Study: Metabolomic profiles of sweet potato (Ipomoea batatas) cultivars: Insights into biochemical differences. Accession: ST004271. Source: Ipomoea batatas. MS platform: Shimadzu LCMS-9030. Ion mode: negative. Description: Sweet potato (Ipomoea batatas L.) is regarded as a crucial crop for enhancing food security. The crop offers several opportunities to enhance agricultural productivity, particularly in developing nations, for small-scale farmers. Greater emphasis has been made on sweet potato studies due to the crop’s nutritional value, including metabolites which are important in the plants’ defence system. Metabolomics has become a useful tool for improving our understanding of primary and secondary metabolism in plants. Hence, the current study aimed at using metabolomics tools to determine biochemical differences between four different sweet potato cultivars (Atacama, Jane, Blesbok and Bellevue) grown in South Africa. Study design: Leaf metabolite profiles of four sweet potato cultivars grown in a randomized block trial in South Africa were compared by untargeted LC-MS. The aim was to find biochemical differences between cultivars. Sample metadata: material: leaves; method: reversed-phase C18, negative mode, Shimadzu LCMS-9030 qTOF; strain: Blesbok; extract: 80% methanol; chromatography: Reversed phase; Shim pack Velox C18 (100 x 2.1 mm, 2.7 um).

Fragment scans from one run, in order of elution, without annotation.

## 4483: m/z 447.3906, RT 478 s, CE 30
185.0222:2
279.2334:100

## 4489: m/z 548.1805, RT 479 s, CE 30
100.9328:5
110.9858:10
151.0172:8
154.9453:6
163.0606:6
163.8912:6
164.9040:35
164.9960:6
165.9063:9
167.0123:11
178.8843:33
178.9198:12
179.8844:14
180.8978:5
193.9081:46
194.9123:36
195.9185:6
210.9114:9
211.9104:8
237.9276:6
249.9327:15
250.9390:15
251.9430:10
252.9204:11
253.9237:5
266.9394:13
267.9370:12
348.2625:5
379.2849:24
380.1606:5
380.2903:100
473.1047:5
500.1616:10
512.1575:12
530.1707:10
548.1794:37

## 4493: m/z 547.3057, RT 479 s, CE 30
100.9336:2
110.9842:4
116.9276:4
150.9807:2
162.8888:2
163.8972:4
164.9049:24
164.9959:3
167.0105:11
177.9133:3
178.8840:19
178.9207:9
185.0214:3
193.9074:32
194.9155:15
196.8949:4
206.9169:2
210.9110:10
219.9237:2
236.9271:4
248.9268:3
249.9351:4
250.9426:8
252.9210:5
266.9374:8
267.9449:7
279.2332:7
347.2583:7
379.1575:4
379.2861:100
379.4116:4
472.0973:4
499.1557:3
511.1577:5
529.1661:8

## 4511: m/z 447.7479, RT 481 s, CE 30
167.0111:4
279.2332:41
280.2369:100

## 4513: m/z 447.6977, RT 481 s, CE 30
110.9850:3
167.0114:4
185.0220:2
279.2332:100
279.3380:4
280.2366:38

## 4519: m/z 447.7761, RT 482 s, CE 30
167.0111:4
185.0226:2
279.2333:28
280.2366:100
280.3389:3
280.3512:2

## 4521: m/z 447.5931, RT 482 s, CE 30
167.0114:5
185.0220:2
279.2333:100

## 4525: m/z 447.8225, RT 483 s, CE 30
110.9851:2
167.0110:5
279.2335:24
280.2368:100
280.3385:2
280.3520:2

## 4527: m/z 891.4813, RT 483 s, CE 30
185.0224:29
199.9862:4
253.2170:17
279.2340:55
421.2365:53
447.2531:100
447.3823:5
891.4794:59

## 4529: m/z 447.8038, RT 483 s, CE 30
110.9852:2
167.0112:5
279.2332:26
280.2366:100
280.3379:3
280.3503:2

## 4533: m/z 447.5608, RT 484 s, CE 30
110.9851:3
167.0112:5
279.2332:100

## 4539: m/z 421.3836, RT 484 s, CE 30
110.9849:41
152.9956:8
167.0113:11
185.0220:100
253.2173:9

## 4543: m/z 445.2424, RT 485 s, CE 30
167.0096:13
185.0216:9
277.2186:76
360.1556:14
361.1535:100
429.2156:64

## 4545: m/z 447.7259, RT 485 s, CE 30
110.9847:5
167.0112:9
185.0229:3
279.2331:96
279.3354:3
280.2365:100
280.3400:5

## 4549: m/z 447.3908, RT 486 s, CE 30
110.9848:3
167.0114:7
185.0218:2
279.2334:100

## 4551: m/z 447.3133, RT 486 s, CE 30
110.9852:3
167.0112:6
279.2334:100

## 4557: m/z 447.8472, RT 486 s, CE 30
110.9851:2
167.0114:7
185.0222:2
279.2333:25
280.2365:100
280.3417:6

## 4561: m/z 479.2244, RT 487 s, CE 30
185.0208:100

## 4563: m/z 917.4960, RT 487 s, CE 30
279.2342:27
447.2528:100
448.1553:2
917.4962:37

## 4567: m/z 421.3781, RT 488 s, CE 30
110.9848:39
152.9955:8
167.0114:14
185.0220:100
253.2177:8

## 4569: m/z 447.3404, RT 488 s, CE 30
110.9850:3
167.0113:7
185.0219:2
279.2333:100

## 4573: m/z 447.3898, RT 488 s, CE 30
110.9851:3
167.0113:6
185.0221:2
279.2333:100

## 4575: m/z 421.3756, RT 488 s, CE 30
110.9850:43
152.9955:9
167.0112:15
185.0220:100
253.2169:9

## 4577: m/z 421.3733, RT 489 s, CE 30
110.9849:44
152.9956:10
167.0112:14
185.0219:100
253.2177:10

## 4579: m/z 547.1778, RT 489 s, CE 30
100.9326:16
110.9851:6
116.9271:8
151.0165:14
154.9444:9
162.8909:6
163.8962:11
164.9045:100
164.9932:9
167.0114:19
177.9120:6
178.8841:22
178.9206:26
179.8930:7
193.9079:81
194.9153:75
204.9355:9
206.9170:8
210.9098:7
218.9172:6
219.9243:7
236.9259:15
248.9295:8
249.9350:24
250.9414:25
266.9373:15
279.2354:12
363.1654:6
379.1583:10
379.2856:72
435.1831:8
443.1328:8
472.1028:8
511.1567:17
529.1691:18
547.1791:37

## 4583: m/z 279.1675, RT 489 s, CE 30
201.7593:100

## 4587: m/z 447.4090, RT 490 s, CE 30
110.9851:3
167.0113:7
279.2332:100

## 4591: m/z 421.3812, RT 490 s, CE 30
110.9849:43
152.9958:10
167.0114:17
185.0220:100
253.2181:8

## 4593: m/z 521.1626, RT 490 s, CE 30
100.9323:24
116.9272:16
142.9489:5
154.9444:11
162.8894:15
164.9047:100
178.8856:15
178.9200:25
193.9081:92
194.9154:69
195.8419:6
206.9157:10
220.9306:11
236.9275:24
248.9241:10
249.9337:13
250.9399:38
266.9362:34
279.2336:8
347.9686:12
353.1414:8
521.1642:23

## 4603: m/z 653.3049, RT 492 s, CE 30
653.3037:100

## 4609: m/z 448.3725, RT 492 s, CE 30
110.9852:2
167.0114:7
185.0226:2
279.2335:24
280.2366:100
280.3385:3
280.3506:3

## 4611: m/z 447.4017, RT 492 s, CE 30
110.9854:2
167.0113:7
279.2333:100
279.3510:2

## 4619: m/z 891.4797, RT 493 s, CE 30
185.0217:21
253.2165:6
279.2334:46
389.9510:3
421.2356:73
447.2535:100
669.5489:3
891.4783:63

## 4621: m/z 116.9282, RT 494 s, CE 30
100.9265:100

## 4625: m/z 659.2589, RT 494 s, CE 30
152.9960:37
171.0057:28
255.2324:59
277.2177:10
423.2525:65
537.2271:100
581.2193:33

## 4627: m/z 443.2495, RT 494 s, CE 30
359.0227:3
359.0961:4
359.1549:100
427.2174:45

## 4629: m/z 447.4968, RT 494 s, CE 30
110.9853:3
167.0111:7
185.0220:2
279.2334:100
279.3335:2

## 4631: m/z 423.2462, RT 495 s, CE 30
110.9864:6
111.9893:3
112.9898:5
185.0217:17
186.0253:5
187.0259:9
255.2330:100

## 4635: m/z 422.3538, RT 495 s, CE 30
110.9848:70
152.9953:11
153.9985:4
167.0111:20
168.0130:4
185.0221:100
185.1042:3
185.2306:3
186.0246:34
253.2181:6
254.2207:13

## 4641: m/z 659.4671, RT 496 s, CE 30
152.9961:22
167.0127:13
253.2166:31
255.2344:100
423.2540:100
537.2278:55
581.2267:22
